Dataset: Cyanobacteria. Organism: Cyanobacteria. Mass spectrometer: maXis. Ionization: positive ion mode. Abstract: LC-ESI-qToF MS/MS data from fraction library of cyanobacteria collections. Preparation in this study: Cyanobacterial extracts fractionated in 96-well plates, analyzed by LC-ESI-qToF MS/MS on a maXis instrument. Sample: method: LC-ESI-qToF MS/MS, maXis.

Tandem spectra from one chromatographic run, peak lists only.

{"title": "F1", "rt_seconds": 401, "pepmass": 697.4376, "msms": [[199.092,5],[226.953,6],[240.135,5],[278.973,6],[288.920,6],[357.160,7],[391.336,6],[475.340,5],[627.376,7],[630.295,6],[643.331,6],[662.075,6],[676.184,5],[697.445,100]]}

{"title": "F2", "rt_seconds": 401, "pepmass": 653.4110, "msms": [[155.069,61],[200.104,55],[262.096,71],[345.168,69],[357.830,59],[367.245,57],[381.137,61],[385.182,86],[496.149,57],[515.315,59],[567.714,68],[595.032,59],[651.223,56],[651.368,100]]}

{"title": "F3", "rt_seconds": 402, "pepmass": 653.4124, "msms": [[155.070,49],[296.233,52],[381.109,47],[385.175,100],[393.377,61],[395.262,47],[398.787,45],[420.824,52],[439.307,79],[450.522,54],[568.249,72],[569.274,61],[650.429,47],[651.427,50]]}

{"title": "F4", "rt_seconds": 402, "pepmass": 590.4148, "msms": [[145.066,25],[147.077,27],[173.092,29],[199.101,26],[221.145,27],[237.076,26],[323.185,28],[348.154,26],[447.251,36],[527.126,39],[559.347,26],[562.326,26],[588.406,100],[590.419,76]]}

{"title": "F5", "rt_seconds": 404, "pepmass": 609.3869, "msms": [[185.100,39],[199.084,36],[217.057,36],[301.133,37],[331.171,57],[341.047,40],[455.176,42],[469.246,46],[482.271,42],[526.231,43],[542.264,39],[558.261,42],[590.038,41],[607.312,100]]}

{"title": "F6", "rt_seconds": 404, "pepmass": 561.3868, "msms": [[250.249,66],[251.125,100],[267.139,64],[285.179,70],[288.926,60],[313.689,67],[330.162,89],[375.162,66],[397.239,58],[417.195,70],[486.125,64],[520.822,86],[541.185,64],[544.370,67]]}

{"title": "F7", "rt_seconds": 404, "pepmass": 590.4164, "msms": [[135.080,25],[177.111,27],[285.241,44],[295.158,26],[330.911,26],[417.256,30],[425.322,32],[499.234,30],[504.311,26],[509.301,26],[573.397,42],[574.400,58],[587.418,27],[588.409,100]]}

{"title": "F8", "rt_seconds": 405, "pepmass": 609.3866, "msms": [[93.024,2],[142.062,3],[155.077,3],[170.988,3],[185.076,2],[219.096,3],[246.101,2],[293.059,3],[331.186,3],[506.279,3],[569.208,3],[589.129,3],[607.385,3],[609.395,100]]}

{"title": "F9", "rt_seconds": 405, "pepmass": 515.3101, "msms": [[155.903,87],[163.103,74],[171.045,95],[209.114,84],[262.141,100],[301.182,79],[339.296,72],[351.190,80],[397.255,72],[411.205,80],[413.298,82],[457.173,87],[474.182,74],[511.162,77]]}

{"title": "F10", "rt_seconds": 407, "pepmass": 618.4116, "msms": [[113.132,3],[131.073,4],[147.079,4],[159.117,5],[177.112,5],[233.193,9],[263.150,4],[275.052,3],[277.217,3],[543.112,4],[563.365,3],[601.392,3],[602.396,5],[618.420,100]]}

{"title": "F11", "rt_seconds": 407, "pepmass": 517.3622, "msms": [[89.058,6],[107.084,6],[159.077,6],[193.198,6],[209.115,6],[324.165,8],[373.148,6],[385.179,8],[405.262,10],[405.781,6],[454.195,6],[464.340,7],[515.315,35],[517.370,100]]}

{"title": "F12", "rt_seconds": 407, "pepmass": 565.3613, "msms": [[183.145,61],[199.095,100],[203.113,55],[214.120,61],[218.958,63],[258.190,62],[266.122,60],[271.073,63],[309.296,55],[332.012,83],[391.288,56],[531.792,59],[562.407,60],[563.355,78]]}

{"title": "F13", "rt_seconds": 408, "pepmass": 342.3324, "msms": [[195.142,6],[196.138,4],[199.039,4],[233.107,6],[240.237,6],[262.177,5],[282.320,11],[306.248,6],[312.679,5],[313.172,5],[327.288,5],[331.208,6],[340.356,4],[342.336,100]]}

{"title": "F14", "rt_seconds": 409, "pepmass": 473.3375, "msms": [[127.037,5],[161.127,5],[168.993,5],[216.187,5],[253.084,5],[289.111,5],[344.691,5],[349.168,7],[392.147,5],[395.151,5],[429.275,5],[433.271,5],[471.249,5],[473.344,100]]}

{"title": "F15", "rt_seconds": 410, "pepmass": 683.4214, "msms": [[226.109,5],[226.954,6],[241.107,5],[275.881,5],[319.208,5],[343.141,5],[366.302,5],[385.183,5],[505.482,5],[605.205,5],[669.370,5],[681.366,7],[681.420,7],[683.430,100]]}

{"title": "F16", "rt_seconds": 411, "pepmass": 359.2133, "msms": [[144.030,52],[145.064,59],[151.113,100],[240.971,48],[272.175,47],[282.136,88],[301.181,45],[310.276,54],[317.702,65],[324.094,70],[329.143,60],[340.352,46],[345.161,49],[356.378,53]]}

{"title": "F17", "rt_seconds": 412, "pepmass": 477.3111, "msms": [[95.087,5],[130.133,5],[218.778,5],[327.038,4],[337.160,9],[366.295,21],[374.025,4],[377.184,6],[378.184,4],[411.217,6],[433.217,5],[436.217,4],[475.325,5],[477.318,100]]}

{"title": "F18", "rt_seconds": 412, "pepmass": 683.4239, "msms": [[106.091,5],[132.988,5],[159.994,5],[252.084,6],[283.265,6],[286.185,5],[343.152,5],[344.316,27],[350.270,5],[366.299,11],[524.147,6],[645.234,5],[650.405,5],[683.434,100]]}

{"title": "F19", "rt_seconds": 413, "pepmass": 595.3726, "msms": [[181.080,2],[200.110,2],[214.117,3],[223.150,2],[243.120,4],[245.131,2],[270.320,2],[271.148,2],[288.931,2],[429.745,2],[470.242,3],[509.263,4],[510.820,2],[595.381,100]]}

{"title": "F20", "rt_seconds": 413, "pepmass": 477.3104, "msms": [[163.108,3],[165.091,4],[171.062,3],[214.910,3],[243.120,4],[262.147,3],[298.167,3],[366.298,9],[380.433,4],[381.179,4],[429.704,5],[434.270,7],[450.272,4],[477.317,100]]}

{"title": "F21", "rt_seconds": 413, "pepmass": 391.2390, "msms": [[162.976,8],[166.079,7],[195.133,7],[201.887,9],[221.832,7],[226.088,7],[257.184,7],[309.170,8],[331.189,7],[359.216,7],[363.790,7],[371.286,9],[389.263,10],[391.245,100]]}

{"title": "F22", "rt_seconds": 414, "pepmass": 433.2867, "msms": [[171.063,6],[176.049,6],[231.215,6],[237.116,6],[245.038,6],[265.049,7],[272.148,8],[366.299,8],[367.302,6],[386.708,6],[416.699,7],[431.276,7],[431.308,6],[433.292,100]]}

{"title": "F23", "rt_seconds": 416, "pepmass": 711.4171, "msms": [[117.082,10],[131.038,10],[153.983,10],[187.052,10],[230.106,9],[270.311,9],[301.161,9],[324.219,10],[366.298,39],[368.305,13],[453.178,11],[515.359,9],[708.206,11],[711.425,100]]}

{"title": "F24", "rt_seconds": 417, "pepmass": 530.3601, "msms": [[133.084,53],[166.092,54],[210.970,54],[233.189,64],[291.231,60],[321.238,74],[328.926,59],[359.205,100],[365.200,54],[393.661,59],[401.217,87],[418.899,59],[489.487,60],[528.813,67]]}

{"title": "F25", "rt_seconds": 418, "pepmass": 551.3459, "msms": [[183.059,68],[287.138,77],[332.175,63],[396.327,82],[419.156,69],[425.220,98],[488.237,68],[500.484,67],[519.338,68],[526.995,83],[528.012,64],[531.336,80],[548.323,100],[549.322,71]]}

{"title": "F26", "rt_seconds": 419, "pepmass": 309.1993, "msms": [[91.977,7],[137.039,9],[145.105,8],[162.968,8],[164.933,7],[167.061,8],[245.050,7],[269.163,7],[270.326,7],[279.172,8],[286.158,9],[307.198,8],[307.664,7],[309.203,100]]}

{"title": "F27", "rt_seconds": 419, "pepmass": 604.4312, "msms": [[131.085,38],[133.087,48],[261.243,54],[277.207,40],[349.179,40],[391.264,39],[445.095,41],[464.722,42],[494.195,48],[521.349,39],[529.156,56],[587.417,100],[602.253,39],[604.438,85]]}

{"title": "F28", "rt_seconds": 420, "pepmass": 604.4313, "msms": [[110.111,75],[171.061,62],[229.011,60],[307.032,58],[365.858,64],[373.180,93],[431.744,64],[448.273,71],[585.449,72],[587.414,100],[588.423,68],[595.264,59],[600.802,62],[604.438,68]]}

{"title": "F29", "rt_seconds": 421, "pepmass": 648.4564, "msms": [[133.105,35],[178.099,34],[231.118,32],[239.235,34],[305.253,32],[306.669,32],[313.245,32],[313.269,38],[441.077,34],[562.325,33],[616.858,34],[631.443,77],[645.765,33],[648.461,100]]}

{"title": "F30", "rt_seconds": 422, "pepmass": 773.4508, "msms": [[187.117,10],[327.172,29],[367.183,9],[372.837,9],[385.175,9],[421.236,9],[429.258,10],[469.276,14],[547.289,10],[575.443,9],[646.339,30],[670.497,9],[686.769,10],[773.458,100]]}

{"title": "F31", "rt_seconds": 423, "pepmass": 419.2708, "msms": [[127.032,80],[231.999,76],[259.130,78],[267.702,85],[327.855,85],[337.147,100],[342.293,95],[351.880,85],[352.900,82],[380.242,93],[385.198,91],[388.160,85],[397.725,100],[417.257,84]]}

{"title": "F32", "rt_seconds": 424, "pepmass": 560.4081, "msms": [[117.067,33],[136.078,33],[269.953,37],[306.254,63],[315.213,39],[365.199,35],[395.210,39],[447.199,36],[515.711,42],[525.746,36],[537.994,63],[543.381,65],[544.396,100],[558.479,48]]}

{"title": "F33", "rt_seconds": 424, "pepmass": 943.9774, "msms": [[189.128,10],[270.976,10],[314.969,10],[483.175,9],[498.059,9],[499.895,9],[566.892,10],[616.639,12],[695.778,9],[914.286,10],[934.944,10],[940.553,10],[941.525,10],[943.986,100]]}

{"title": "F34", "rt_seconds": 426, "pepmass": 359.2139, "msms": [[158.966,100],[181.972,72],[220.039,83],[277.147,92],[281.217,90],[282.189,87],[289.926,78],[310.181,97],[315.665,92],[321.254,73],[338.665,73],[344.232,95],[357.142,98],[357.329,90]]}

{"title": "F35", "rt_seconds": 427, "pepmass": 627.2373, "msms": [[453.191,11],[467.210,6],[478.232,6],[494.192,5],[495.236,8],[506.221,6],[523.231,5],[539.227,6],[540.233,14],[541.238,5],[623.370,7],[624.369,8],[625.382,5],[627.245,100]]}

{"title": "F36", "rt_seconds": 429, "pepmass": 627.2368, "msms": [[453.192,12],[468.214,15],[494.193,7],[505.224,15],[506.229,9],[511.234,7],[540.237,20],[541.237,8],[567.223,10],[568.228,10],[609.236,7],[624.378,10],[625.377,8],[627.244,100]]}

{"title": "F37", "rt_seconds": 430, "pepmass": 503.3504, "msms": [[133.084,64],[163.985,70],[165.093,60],[207.143,63],[267.282,78],[341.301,100],[375.311,59],[379.168,76],[397.164,60],[415.180,76],[420.198,66],[459.216,60],[483.144,64],[501.364,92]]}

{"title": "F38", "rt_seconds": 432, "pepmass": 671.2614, "msms": [[439.209,26],[538.151,18],[567.254,27],[584.266,19],[593.237,17],[594.127,24],[654.151,100],[654.272,21],[655.156,52],[656.147,43],[667.412,21],[667.467,26],[668.434,42],[669.416,38]]}

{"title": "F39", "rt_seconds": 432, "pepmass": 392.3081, "msms": [[141.162,7],[149.023,7],[149.060,7],[235.033,8],[237.060,7],[267.190,6],[295.157,7],[357.061,7],[364.408,6],[383.914,7],[390.021,7],[390.182,9],[390.264,6],[392.311,100]]}

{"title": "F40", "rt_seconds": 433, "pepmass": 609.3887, "msms": [[128.073,10],[246.085,11],[251.096,13],[291.195,13],[392.307,18],[393.317,15],[430.933,10],[442.506,11],[472.912,10],[544.359,10],[552.242,11],[561.207,11],[607.296,12],[609.397,100]]}

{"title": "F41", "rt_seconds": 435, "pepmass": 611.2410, "msms": [[292.202,7],[395.249,6],[425.736,7],[479.207,10],[533.216,10],[534.220,11],[551.229,9],[552.235,9],[570.460,7],[579.216,6],[580.231,6],[593.259,14],[609.396,100],[611.246,49]]}

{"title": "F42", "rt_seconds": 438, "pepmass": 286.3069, "msms": [[98.096,2],[178.069,2],[211.994,2],[212.034,2],[214.916,2],[225.134,2],[236.035,2],[238.070,2],[260.111,2],[268.296,3],[273.140,2],[284.300,4],[284.333,10],[286.310,100]]}

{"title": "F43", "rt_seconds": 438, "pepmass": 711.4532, "msms": [[142.083,44],[203.104,50],[226.955,46],[292.153,46],[295.222,43],[305.134,44],[339.119,46],[361.232,51],[376.318,100],[425.206,88],[472.228,49],[707.399,54],[707.499,55],[709.497,64]]}

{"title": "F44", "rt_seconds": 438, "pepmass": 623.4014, "msms": [[164.930,12],[231.081,13],[237.137,10],[238.119,10],[270.240,11],[354.891,13],[364.188,14],[376.318,12],[403.749,13],[458.709,9],[468.219,9],[527.307,9],[621.427,10],[623.409,100]]}

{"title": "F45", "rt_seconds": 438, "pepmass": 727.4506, "msms": [[171.102,12],[281.037,12],[303.229,12],[376.317,50],[425.200,12],[425.235,15],[426.220,11],[460.300,12],[504.269,13],[574.760,11],[614.371,48],[615.379,20],[725.445,15],[727.461,100]]}

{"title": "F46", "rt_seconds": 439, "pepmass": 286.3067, "msms": [[144.097,4],[145.102,4],[179.221,5],[208.123,5],[209.201,5],[251.749,4],[266.154,5],[267.157,5],[267.887,5],[268.294,6],[284.296,9],[284.330,11],[286.310,100]]}

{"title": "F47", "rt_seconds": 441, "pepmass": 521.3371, "msms": [[109.103,9],[141.098,9],[254.084,9],[267.268,22],[285.278,16],[341.303,54],[342.307,21],[359.315,59],[360.317,19],[480.489,9],[498.478,10],[499.753,9],[519.277,9],[521.344,100]]}

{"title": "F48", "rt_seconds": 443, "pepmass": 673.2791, "msms": [[499.237,6],[505.223,4],[506.221,6],[539.224,6],[549.216,4],[569.292,6],[581.237,5],[582.251,4],[586.277,6],[587.281,4],[613.262,5],[614.275,5],[615.279,4],[673.285,100]]}

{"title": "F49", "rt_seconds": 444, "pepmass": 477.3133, "msms": [[156.074,7],[184.215,8],[190.139,8],[224.027,7],[238.112,9],[293.009,7],[335.213,11],[384.194,7],[410.098,9],[441.004,7],[465.235,7],[468.253,7],[475.326,10],[477.317,100]]}

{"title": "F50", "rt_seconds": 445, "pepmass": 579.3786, "msms": [[129.091,3],[248.115,4],[266.040,4],[275.169,3],[303.155,4],[317.156,4],[338.679,3],[415.410,4],[465.250,5],[541.390,5],[559.421,5],[570.217,3],[576.410,12],[579.382,100]]}

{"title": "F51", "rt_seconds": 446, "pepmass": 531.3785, "msms": [[111.044,8],[193.197,7],[207.042,7],[226.140,7],[267.268,8],[283.048,8],[287.187,9],[300.269,8],[375.272,8],[381.188,8],[410.300,8],[421.225,7],[484.251,8],[531.386,100]]}

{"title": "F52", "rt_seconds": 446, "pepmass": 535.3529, "msms": [[166.091,6],[214.119,5],[267.268,13],[278.058,5],[341.305,9],[409.195,5],[426.297,6],[457.349,10],[480.078,5],[491.732,5],[532.386,24],[533.350,5],[533.386,18],[535.359,100]]}

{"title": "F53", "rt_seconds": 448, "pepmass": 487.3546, "msms": [[199.097,8],[216.930,9],[245.061,9],[261.110,9],[276.117,11],[308.179,11],[323.158,9],[348.215,9],[372.343,8],[386.991,9],[446.192,9],[479.864,9],[485.273,14],[487.360,100]]}

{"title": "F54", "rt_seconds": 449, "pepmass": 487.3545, "msms": [[162.983,8],[253.111,8],[257.237,7],[259.053,8],[308.357,8],[337.164,8],[359.252,7],[391.337,7],[447.285,9],[452.193,8],[469.358,8],[484.298,9],[485.286,15],[487.360,100]]}

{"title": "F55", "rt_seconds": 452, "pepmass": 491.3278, "msms": [[111.042,3],[169.196,3],[243.141,3],[288.914,4],[318.230,3],[321.137,3],[337.166,4],[392.313,4],[423.922,3],[445.247,3],[465.188,3],[488.358,5],[489.300,5],[491.333,100]]}

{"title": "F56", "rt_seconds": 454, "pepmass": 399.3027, "msms": [[113.984,8],[143.136,9],[158.966,8],[214.158,8],[273.275,8],[283.259,8],[291.116,8],[316.709,8],[332.994,10],[343.206,8],[363.163,8],[383.349,8],[391.240,12],[399.307,100]]}

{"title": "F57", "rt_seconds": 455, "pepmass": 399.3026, "msms": [[143.079,6],[146.120,6],[159.119,6],[181.198,6],[237.171,7],[262.937,7],[268.089,6],[288.120,7],[301.157,6],[307.213,10],[315.107,7],[319.227,8],[336.322,7],[399.307,100]]}

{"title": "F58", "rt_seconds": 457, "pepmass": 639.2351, "msms": [[493.220,14],[494.229,8],[503.205,11],[504.210,5],[505.172,4],[507.221,5],[537.199,5],[552.236,24],[553.236,11],[565.205,5],[579.221,5],[611.248,11],[637.401,7],[639.243,100]]}

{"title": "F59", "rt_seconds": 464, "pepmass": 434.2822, "msms": [[144.100,7],[188.103,6],[208.175,5],[237.149,5],[259.072,5],[278.039,5],[301.916,5],[305.248,5],[376.271,6],[384.159,5],[389.219,5],[393.091,5],[432.752,5],[434.288,100]]}

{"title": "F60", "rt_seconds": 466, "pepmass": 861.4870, "msms": [[170.823,12],[181.098,10],[226.950,14],[249.103,14],[271.127,9],[314.277,16],[371.135,11],[519.399,13],[546.841,10],[643.706,9],[805.924,11],[823.531,10],[858.543,11],[861.495,100]]}
